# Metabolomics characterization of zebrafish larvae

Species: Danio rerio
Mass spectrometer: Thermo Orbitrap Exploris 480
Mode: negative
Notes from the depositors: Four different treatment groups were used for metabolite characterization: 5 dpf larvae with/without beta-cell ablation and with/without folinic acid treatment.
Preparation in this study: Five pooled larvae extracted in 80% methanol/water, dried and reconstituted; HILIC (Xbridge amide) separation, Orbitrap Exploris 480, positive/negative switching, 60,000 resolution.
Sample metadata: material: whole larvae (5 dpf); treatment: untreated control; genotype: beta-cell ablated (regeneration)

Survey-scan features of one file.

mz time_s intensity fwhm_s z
196.933 444 7.9e5 5 -
231.099 444 7.7e5 3 -
596.067 444 6.7e5 3 -
96.970 445 1.1e8 7 1
194.946 445 7.2e7 9 1
414.018 445 1.8e6 4 -
160.062 445 1.1e6 4 -
485.114 445 8.0e5 3 -
85.004 445 6.4e5 9 -
579.027 445 6.2e5 3 -
292.923 446 1.2e7 5 -
267.058 446 9.2e6 4 -
132.030 446 3.7e6 4 1
365.036 446 2.0e6 4 -
88.988 446 1.4e6 3 -
334.112 446 1.2e6 3 -
334.066 446 1.1e6 4 -
390.901 446 8.7e5 3 -
402.995 446 7.7e5 4 -
261.073 446 7.1e5 3 -
266.055 446 7.0e5 3 -
230.007 446 6.6e5 5 -
345.009 446 4.1e6 5 -
289.033 446 1.7e6 4 -
255.126 446 1.6e6 4 -
690.152 446 1.5e6 3 -
788.128 446 1.3e6 3 -
760.079 446 1.0e6 4 1
493.010 446 8.9e5 4 -
560.089 446 7.9e5 3 -
357.000 447 2.2e6 5 1
662.101 447 1.2e6 3 1
88.988 447 1.1e6 8 -
363.020 447 9.6e5 5 -
227.104 447 6.1e5 6 -
259.022 448 9.4e6 5 1
265.043 448 4.2e6 5 -
174.947 448 3.4e6 9 -
521.007 448 1.7e6 5 -
108.013 448 7.7e5 4 -
505.988 448 1.6e7 5 1
284.978 448 3.3e6 5 2
312.464 448 2.9e6 4 2
263.475 448 1.7e6 5 2
252.491 448 1.0e6 5 -
293.486 448 7.2e5 5 2
201.026 449 6.9e5 10 1
305.069 450 9.7e6 4 2
318.093 450 9.4e6 4 -
611.145 450 4.6e6 4 1
637.194 450 4.2e6 4 1
317.592 450 3.4e6 4 1
311.581 450 3.1e6 4 -
203.067 450 1.9e6 4 1
636.191 450 1.5e6 5 -
624.169 450 1.4e6 4 1
317.090 450 1.0e6 4 -
217.003 450 8.9e5 14 -
271.034 450 7.6e5 6 -
319.091 450 7.6e5 4 -
306.066 450 7.1e5 4 2
184.010 450 6.5e5 11 -
92.048 451 4.7e6 5 -
88.040 452 8.3e6 5 1
130.062 452 4.9e6 5 1
275.125 452 1.7e6 5 1
228.039 452 8.7e5 5 -
402.995 452 8.5e5 6 1
493.984 452 7.9e5 5 -
167.092 453 5.6e6 4 -
173.093 453 2.9e6 5 1
482.961 453 1.6e6 5 1
78.959 454 2.0e6 6 -
243.099 455 3.7e6 5 1
103.040 455 3.2e6 39 -
140.012 456 1.7e6 7 -
237.989 456 6.6e5 7 -
191.020 458 2.3e7 21 1
118.051 458 5.6e6 5 1
74.025 458 3.7e6 5 1
197.040 458 1.4e6 18 -
316.117 459 1.5e6 5 1
299.101 459 1.3e6 5 1
354.073 459 8.3e5 5 1
302.101 459 7.2e5 5 1
182.111 459 1.8e6 5 -
78.959 460 1.0e6 12 -
243.039 461 2.5e6 7 1
425.081 461 7.8e5 5 1
145.062 463 2.9e7 6 1
152.073 463 3.1e6 5 -
127.051 463 2.4e6 4 1
214.049 463 5.1e6 5 1
242.080 463 1.7e6 12 1
168.043 463 1.1e6 8 1
328.128 463 9.7e5 5 1
225.065 463 8.6e5 8 1
228.064 463 6.7e5 8 1
280.036 463 6.4e5 7 1
104.035 466 5.0e6 6 1
174.088 467 7.2e5 5 1
276.098 467 7.2e5 6 -
131.046 467 1.7e6 8 1
732.305 471 2.3e6 5 1
731.803 471 1.4e6 5 1
731.301 471 7.4e5 5 -
815.839 475 3.2e6 6 2
815.338 475 1.5e6 6 -
814.836 475 7.9e5 6 -
155.002 476 1.2e6 93 -
85.004 476 6.1e5 8 -
899.876 478 1.3e6 6 -
899.374 478 7.1e5 6 -
96.970 481 2.6e6 3 -
103.040 481 2.6e6 64 -
260.125 482 6.7e5 5 1
154.062 489 2.9e6 47 -
145.963 492 2.3e6 36 -
245.097 492 1.9e6 7 -
198.106 493 3.8e6 7 -
221.060 493 3.1e6 8 1
141.017 513 1.2e6 32 -
96.970 517 1.2e6 9 -
145.963 524 1.8e6 12 -
96.970 527 1.1e6 17 -
141.017 528 1.3e6 12 1
145.963 531 2.4e6 23 -
141.017 541 1.5e6 15 -
142.975 545 9.1e6 5 -
156.994 546 1.4e6 6 -
453.923 547 6.8e5 3 -
436.906 548 4.1e6 11 -
335.930 548 2.4e6 10 1
353.948 548 2.3e6 4 -
433.907 548 1.3e6 9 -
549.902 548 1.1e6 3 -
408.911 548 7.8e5 5 1
531.883 548 7.0e5 4 1
324.914 549 9.8e5 10 -
422.891 549 6.6e5 11 -
142.975 550 1.2e7 11 1
139.976 550 5.0e6 13 -
143.970 550 1.0e6 14 -
156.991 551 9.6e7 14 1
352.945 551 2.6e7 10 -
450.922 551 1.6e7 4 1
254.968 551 1.1e7 11 1
548.899 551 7.2e6 4 -
338.929 551 6.0e6 11 -
354.943 551 5.5e6 6 1
646.876 551 3.9e6 4 1
550.898 551 2.7e6 4 -
534.883 551 2.1e6 10 1
240.952 551 1.6e6 12 -
744.853 551 1.5e6 4 -
438.904 551 1.3e6 9 -
340.927 551 1.2e6 11 1
632.860 551 1.2e6 9 1
128.960 551 9.7e5 20 -
746.852 551 8.7e5 4 1
310.934 551 6.3e5 16 -
842.829 551 6.2e5 3 -
145.963 560 2.7e6 42 -
336.971 565 1.0e6 5 1
238.994 565 1.4e6 11 -
306.981 568 7.7e5 10 1
320.997 568 2.7e6 10 1
403.000 568 2.0e6 8 1
485.003 568 1.0e6 7 -
388.985 568 7.6e5 10 1
112.986 568 6.9e5 5 -
141.017 569 3.9e7 10 1
223.020 569 9.8e6 8 1
124.002 569 7.2e6 10 -
127.001 569 7.1e6 12 1
109.986 569 7.8e5 5 -
305.023 570 9.5e6 7 1
387.026 570 4.8e6 7 1
291.008 570 3.1e6 8 1
373.010 570 2.1e6 7 1
469.029 570 2.0e6 6 1
209.004 570 1.9e6 10 1
455.014 570 9.8e5 7 1
112.986 570 9.4e5 9 -
551.032 570 7.4e5 6 1
127.997 570 7.2e5 10 -
85.004 578 6.9e5 20 -
103.040 590 2.1e6 35 -
145.963 596 2.9e6 7 -
145.963 602 2.2e6 4 -
141.017 603 1.4e6 20 -
103.040 603 2.0e6 8 -
141.017 630 1.0e6 16 -
145.098 636 1.8e6 3 -
153.112 638 2.2e6 11 -
203.056 638 1.5e6 23 1
154.062 638 1.3e6 20 1
141.017 640 1.8e6 17 -
96.970 640 7.5e5 11 -
145.963 643 3.0e6 49 -
